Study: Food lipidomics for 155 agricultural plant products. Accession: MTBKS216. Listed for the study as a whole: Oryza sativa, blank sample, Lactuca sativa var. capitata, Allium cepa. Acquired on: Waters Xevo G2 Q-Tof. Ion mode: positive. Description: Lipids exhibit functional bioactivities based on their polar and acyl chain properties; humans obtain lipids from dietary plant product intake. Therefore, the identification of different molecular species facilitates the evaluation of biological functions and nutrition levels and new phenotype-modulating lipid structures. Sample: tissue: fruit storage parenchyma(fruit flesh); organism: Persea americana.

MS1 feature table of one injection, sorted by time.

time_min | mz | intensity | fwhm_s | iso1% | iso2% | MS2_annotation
5.63 | 643.5293 | 9.9e3 | 10 | - | - |
5.66 | 678.4159 | 5.5e3 | 6 | - | - |
5.70 | 678.5660 | 9.5e5 | 7 | 46 | - | C41H76NO6+
5.70 | 719.5928 | 4.5e4 | 7 | 73 | 24 | C43H79N2O6+
5.70 | 683.5224 | 1.1e4 | 8 | - | - |
5.70 | 692.5835 | 7.2e3 | 7 | - | - |
5.73 | 664.5884 | 2.2e4 | 8 | - | - | DG 38:3, C41H74O5 [M+NH4]+
5.81 | 666.5684 | 8.7e3 | 4 | 42 | - |
5.86 | 669.5783 | 6.1e3 | 10 | - | - |
5.87 | 628.5498 | 8.6e4 | 6 | 41 | 10 | C37H70O6 [M+NH4]+
5.87 | 670.5865 | 6.4e3 | 6 | 31 | - |
5.87 | 633.5046 | 4.2e3 | 6 | - | - |
5.88 | 872.7166 | 1.2e4 | 6 | 55 | 21 | C50H97NO10 [M+H]+
5.95 | 654.5651 | 6.3e5 | 6 | 43 | 11 | C39H72O6 [M+NH4]+
5.95 | 695.5917 | 3.5e4 | 8 | - | - | C41H79N2O6+
5.95 | 696.6011 | 2.6e4 | 6 | 40 | - |
5.95 | 659.5192 | 1.3e4 | 6 | 48 | 7 |
5.95 | 668.5816 | 8.6e3 | 7 | - | - |
5.97 | 830.6829 | 5.5e3 | 8 | 61 | - |
6.00 | 640.5864 | 5.1e4 | 9 | 43 | 10 | DG 36:1, C39H74O5 [M+NH4]+
6.00 | 684.6522 | 8.1e3 | 5 | 30 | - |
6.00 | 1042.7815 | 4.7e3 | 7 | - | - |
6.04 | 680.5800 | 1.2e6 | 8 | 45 | 12 |
6.04 | 721.6064 | 6.3e4 | 8 | 66 | 20 | C43H81N2O6+
6.04 | 517.2959 | 1.6e4 | 11 | 38 | 107 |
6.04 | 685.5351 | 1.4e4 | 9 | 40 | - |
6.04 | 694.5969 | 1.0e4 | 9 | - | - |
6.04 | 708.6125 | 5.9e3 | 9 | 49 | 34 |
6.04 | 701.5138 | 4.5e3 | 10 | - | - |
6.07 | 666.6015 | 2.4e4 | 10 | 48 | - | DG 38:2, C41H76O5 [M+NH4]+
6.10 | 856.6985 | 1.3e4 | 7 | 57 | 23 |
6.10 | 906.7712 | 6.9e3 | 7 | 51 | - |
6.10 | 860.7301 | 6.0e3 | 10 | 44 | 15 |
6.10 | 828.6495 | 5.1e3 | 4 | - | - |
6.17 | 706.5955 | 4.8e3 | 6 | 59 | - |
6.21 | 876.7257 | 1.2e4 | 7 | 57 | 21 | C53H98NO8+
6.26 | 668.6519 | 8.7e3 | 7 | 53 | - |
6.26 | 698.6609 | 5.4e3 | 6 | 40 | - |
6.27 | 871.5674 | 3.8e4 | 7 | 59 | 22 |
6.29 | 694.5928 | 5.7e3 | 6 | 52 | - |
